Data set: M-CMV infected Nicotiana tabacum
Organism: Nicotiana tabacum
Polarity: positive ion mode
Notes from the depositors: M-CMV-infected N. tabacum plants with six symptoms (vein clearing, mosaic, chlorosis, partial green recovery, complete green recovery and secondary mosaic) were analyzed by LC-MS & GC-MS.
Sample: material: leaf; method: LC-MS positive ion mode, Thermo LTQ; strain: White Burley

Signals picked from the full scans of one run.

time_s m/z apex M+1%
79 161.1 4.6e6 12
79 332.3 2.9e5 17
79 124.0 2.4e5 8
79 206.2 7.8e4 -
79 515.4 1.0e5 29
79 256.2 1.0e5 14
80 130.0 1.7e5 13
80 147.0 8.2e4 -
80 102.1 9.3e4 -
81 138.0 3.3e6 9
81 186.1 4.3e6 11
81 371.0 4.7e5 24
81 323.0 1.4e5 -
81 370.5 1.1e5 -
82 367.0 1.2e5 12
82 182.1 4.8e5 12
83 245.0 1.1e6 12
83 490.0 8.8e4 22
83 190.2 8.8e4 12
83 488.2 6.5e4 -
85 256.1 1.9e5 15
85 330.2 8.6e4 16
85 136.0 1.4e5 -
87 205.0 2.3e5 -
87 188.1 9.0e4 -
88 132.0 1.3e6 8
88 176.1 1.1e5 -
88 307.1 8.3e4 18
89 96.2 6.6e4 -
89 268.2 1.2e5 -
91 135.0 2.1e7 6
91 268.9 1.1e6 12
91 207.9 1.2e5 -
91 413.0 7.2e4 38
92 132.1 1.4e6 8
92 266.0 1.2e5 29
92 348.1 3.7e5 15
94 126.0 2.1e5 13
94 168.0 9.5e4 -
94 284.2 8.4e4 17
94 180.1 6.5e4 -
95 164.1 8.2e4 -
97 102.1 1.0e5 -
98 237.8 2.0e5 -
98 474.4 1.5e5 21
98 88.0 1.5e5 -
98 169.1 2.0e5 12
101 88.0 1.7e7 5
101 211.0 7.2e4 -
101 161.0 9.4e4 -
102 307.1 2.0e5 18
102 220.0 1.0e5 -
103 168.1 3.5e5 -
103 238.1 1.6e5 17
104 358.2 9.8e4 18
106 270.2 1.4e5 12
107 304.1 7.8e4 -
109 220.1 8.3e5 10
109 439.2 1.1e5 24
113 174.1 4.1e6 10
113 173.1 2.1e6 -
113 172.2 1.4e6 -
113 346.1 1.5e5 -
113 347.1 1.5e5 21
113 345.2 1.4e5 -
113 344.2 7.5e4 -
114 171.1 4.8e5 -
114 96.0 1.2e5 -
115 166.0 5.8e6 10
115 188.1 9.2e4 21
115 332.1 6.8e4 -
117 195.0 1.1e5 -
117 105.0 6.9e4 -
118 122.0 1.2e7 9
118 243.1 1.4e5 26
118 400.1 8.2e4 33
122 348.1 8.6e4 19
122 212.0 1.6e5 14
123 316.3 3.0e5 16
125 254.2 1.0e5 21
125 265.2 9.2e4 24
126 220.2 5.0e5 11
126 234.2 9.5e4 -
126 242.2 6.6e4 17
127 250.1 3.1e5 19
128 448.3 2.6e5 27
128 332.2 6.7e4 20
129 252.0 1.1e5 24
131 319.2 3.1e5 19
132 300.4 1.7e5 -
132 599.6 8.0e4 36
133 161.0 6.4e5 14
134 210.1 7.6e6 13
134 419.1 1.3e6 27
134 418.4 3.3e5 -
134 232.2 8.0e4 -
134 488.1 6.8e4 26
135 209.3 1.1e6 -
136 205.1 7.8e5 13
137 316.4 5.2e5 17
138 298.1 1.0e5 17
138 95.9 1.4e5 -
138 295.2 8.6e4 -
139 256.1 1.3e5 16
139 130.1 1.6e6 9
139 102.1 1.2e5 -
140 300.3 1.4e5 -
140 301.2 7.4e4 -
142 231.2 7.4e4 -
143 318.2 1.7e5 20
143 174.2 1.4e5 15
144 152.1 1.2e5 -
144 190.1 9.2e4 -
146 95.9 2.0e5 -
147 374.0 9.8e4 17
149 262.3 1.1e5 19
152 114.0 3.8e5 10
152 300.2 1.6e5 -
152 193.3 7.0e4 -
155 304.1 9.7e4 -
157 197.1 7.1e5 -
157 198.1 2.1e5 24
157 195.9 1.3e5 -
157 227.2 9.5e4 27
157 306.4 6.8e4 24
157 409.2 9.5e4 23
158 404.0 2.7e5 22
158 284.1 9.6e4 19
158 192.2 8.2e4 -
158 291.2 6.8e4 -
159 169.1 2.9e6 -
159 170.1 6.9e5 14
159 191.1 2.6e5 -
159 187.1 1.7e5 -
159 359.0 1.6e5 -
159 360.1 9.7e4 25
159 168.1 4.1e5 -
159 329.3 9.9e4 15
159 324.2 9.6e4 21
159 376.2 8.6e4 20
160 185.1 9.4e6 10
160 368.9 1.5e6 19
160 202.0 4.0e5 16
160 623.1 1.5e5 -
160 201.3 9.1e4 -
160 493.5 9.0e4 29
160 207.1 9.2e5 16
160 391.1 5.7e5 26
160 368.1 3.6e5 -
160 390.4 2.3e5 -
160 606.1 1.1e5 38
160 206.3 9.6e4 -
162 152.2 1.1e5 -
162 196.0 7.3e4 -
162 212.2 7.1e4 18
163 344.3 1.9e5 18
164 102.1 1.4e5 -
166 200.1 2.2e7 12
166 398.8 5.1e5 20
166 222.1 1.6e5 18
166 331.3 1.4e5 -
166 477.9 1.3e5 -
166 224.2 7.3e4 25
166 401.9 6.8e4 -
167 419.4 8.4e4 31
168 194.1 1.1e5 -
168 199.1 9.0e4 -
169 236.2 8.1e4 21
170 370.1 2.6e5 13
170 169.1 1.1e5 -
170 95.7 9.1e4 -
170 312.2 1.0e5 25
171 252.1 7.9e4 20
172 420.2 1.5e5 21
172 219.2 1.3e5 22
173 288.1 2.6e5 17
173 293.2 7.0e4 21
173 388.3 1.7e5 26
174 204.1 1.4e5 -
174 222.1 8.1e4 -
175 96.1 3.0e5 -
175 312.1 1.5e5 -
175 700.2 8.7e4 38
175 217.2 1.1e5 26
177 365.3 6.9e4 27
178 377.3 2.0e5 22
179 244.1 6.4e6 14
179 246.0 6.2e6 9
179 488.8 2.3e5 34
179 490.9 1.4e5 19
179 486.9 1.3e5 -
179 266.0 9.5e4 17
179 268.0 8.0e4 -
179 488.1 6.9e4 -
180 95.6 1.0e5 -
182 196.1 4.1e5 -
182 197.1 3.3e5 -
182 198.1 1.4e5 -
182 218.2 7.5e4 -
182 432.3 2.3e5 20
183 406.2 1.1e5 30
183 411.4 7.4e4 20
185 256.2 1.1e5 22
185 370.2 7.4e4 21
186 304.1 9.4e4 -
187 201.2 1.4e5 -
189 238.3 2.5e5 19
190 537.1 7.9e4 33
190 476.4 1.2e5 23
190 105.9 6.7e4 -
191 400.2 8.8e4 -
191 193.1 6.8e4 -
192 280.1 7.1e4 -
193 234.0 9.1e6 12
193 217.2 1.4e6 11
193 455.1 5.0e5 22
193 239.1 3.7e5 11
193 704.2 1.3e5 35
193 449.9 8.4e4 7
195 188.1 3.3e5 19
195 210.1 8.3e4 -
196 266.1 5.1e5 12
196 172.1 2.0e5 15
196 271.1 9.9e4 -
197 520.4 8.6e4 24
197 236.1 8.4e5 11
197 241.1 8.3e4 20
200 321.3 6.8e4 29
201 96.0 2.8e5 -
201 704.1 9.6e4 44
203 564.5 6.8e4 28
203 473.5 3.5e5 30
204 270.2 1.9e5 23
204 272.2 6.8e4 -
207 151.1 1.0e6 17
207 150.1 8.0e4 -
208 197.1 1.7e5 -
208 192.1 1.5e5 14
211 389.3 6.2e5 -
211 390.4 3.3e5 34
211 569.5 7.9e4 32
212 388.5 7.9e4 -
212 218.3 1.4e6 13
214 475.5 1.6e5 34
216 203.1 3.6e6 -
216 180.2 1.5e6 -
216 182.2 1.4e6 15
216 204.1 1.1e6 14
216 383.1 4.6e5 -
216 384.0 2.6e5 29
216 377.3 1.1e5 -
216 378.9 9.5e4 40
216 446.1 8.2e4 -
216 361.3 6.8e4 17
216 233.0 6.7e4 -
216 198.0 2.0e7 23
216 181.2 5.8e6 -
216 382.3 1.8e5 -
216 179.2 1.7e5 -
216 136.1 1.2e5 -
217 262.3 9.3e5 15
217 135.1 4.6e5 -
217 202.2 3.0e5 -
217 134.2 7.6e4 -
217 196.0 1.2e5 -
217 174.2 8.7e4 16
220 322.3 1.4e5 19
220 306.4 1.2e5 19
221 519.2 7.4e4 29
225 522.5 2.1e5 -
225 523.4 1.5e5 42
226 280.1 2.6e5 17
226 285.2 1.2e5 20
226 839.3 9.7e4 35
229 316.1 8.8e4 22
229 321.3 7.3e4 21
229 304.1 1.2e5 -
230 96.1 3.4e5 -
230 151.1 1.9e5 -
230 150.1 7.0e5 -
230 182.0 1.1e5 -
230 167.0 7.8e4 -
231 180.1 2.6e5 -
232 254.1 1.7e5 17
234 457.2 8.9e4 29
235 194.1 2.4e5 -
235 95.7 1.5e5 -
236 228.0 6.8e4 16
238 206.1 4.8e5 10
238 96.1 3.9e5 -
238 211.1 1.6e5 -
240 301.2 2.0e5 -
240 302.2 9.4e4 -
240 325.3 7.2e4 35
240 324.3 1.4e5 -
240 300.2 8.6e4 -
240 319.2 7.2e4 -
240 195.2 1.7e5 -
241 190.2 1.2e5 -
241 172.1 9.4e4 -
241 227.2 9.0e4 -
241 222.1 6.9e4 -
241 173.0 6.6e4 -
244 823.3 2.5e5 42
244 845.6 7.2e4 44
247 181.1 2.6e5 -
247 821.2 2.4e5 39
247 244.1 7.9e4 17
247 843.5 6.5e4 45
249 96.0 3.5e5 -
250 278.3 5.0e6 22
250 591.1 7.0e4 -
250 548.2 1.0e5 55
250 209.2 9.5e4 -
251 294.1 6.7e4 -
252 348.2 1.0e5 22
252 346.4 7.9e4 36
253 342.3 2.9e5 22
253 212.1 1.3e6 25
253 195.2 1.9e5 -
253 217.1 6.8e4 -
254 211.4 2.5e5 -
257 450.3 1.1e6 24
257 246.3 8.8e5 11
257 455.4 7.3e5 24
259 290.4 4.2e5 18
259 318.1 1.2e5 21
259 344.4 1.1e5 31
260 334.4 7.3e4 32
261 359.3 1.2e5 37
261 488.3 6.8e4 -
262 202.2 7.6e4 -
262 372.2 9.5e4 20
266 358.4 2.7e5 26
267 807.4 6.2e5 41
267 829.6 1.7e5 46
272 372.4 2.2e5 31
272 293.2 1.8e5 26
272 403.4 1.6e5 26
273 96.1 4.4e5 -
273 230.2 7.3e4 -
273 374.3 8.7e4 28
273 420.3 7.3e4 24
274 470.3 2.4e6 24
274 475.3 8.0e5 25
274 453.4 1.2e5 26
274 926.9 9.6e4 29
274 394.2 2.9e5 26
274 399.3 1.4e5 26
276 805.4 1.4e5 42
277 210.3 2.7e5 16
277 232.2 1.1e5 17
277 226.0 8.3e6 25
277 209.2 9.6e5 -
277 208.3 6.1e5 -
277 231.1 3.5e5 -
277 207.4 1.0e5 -
278 225.3 7.2e5 -
278 490.1 9.7e5 23
278 495.3 1.8e5 30
278 473.4 7.9e4 30
279 390.2 9.4e4 -
279 389.2 8.4e4 -
279 391.2 7.1e4 29
279 95.8 2.2e5 -
280 502.2 1.6e5 27
280 507.4 1.2e5 31
280 331.1 2.4e5 -
280 332.1 1.6e5 -
280 315.2 1.1e5 -
280 336.3 8.8e4 -
281 314.3 1.8e5 -
281 426.2 7.9e4 22
282 436.2 1.0e5 -
285 96.8 1.3e6 -
285 507.5 3.5e5 29
285 502.3 2.2e5 29
285 293.2 7.5e4 25
285 501.6 6.6e4 -
286 805.5 3.3e5 52
286 827.5 1.1e5 45
287 274.4 3.4e6 19
287 318.5 1.9e6 20
288 362.5 4.1e5 18
288 93.0 8.1e4 -
288 96.1 3.4e5 -
288 288.4 1.2e5 27
288 214.3 7.1e4 -
290 346.2 2.4e6 19
290 351.3 6.8e5 22
290 679.1 4.0e5 -
290 230.3 3.7e5 15
290 213.1 9.2e4 -
290 293.2 7.4e4 -
290 311.2 6.9e4 30
290 158.2 1.2e5 -
291 244.2 5.7e5 24
291 266.3 1.6e5 23
291 288.4 6.8e5 22
291 186.3 6.4e5 14
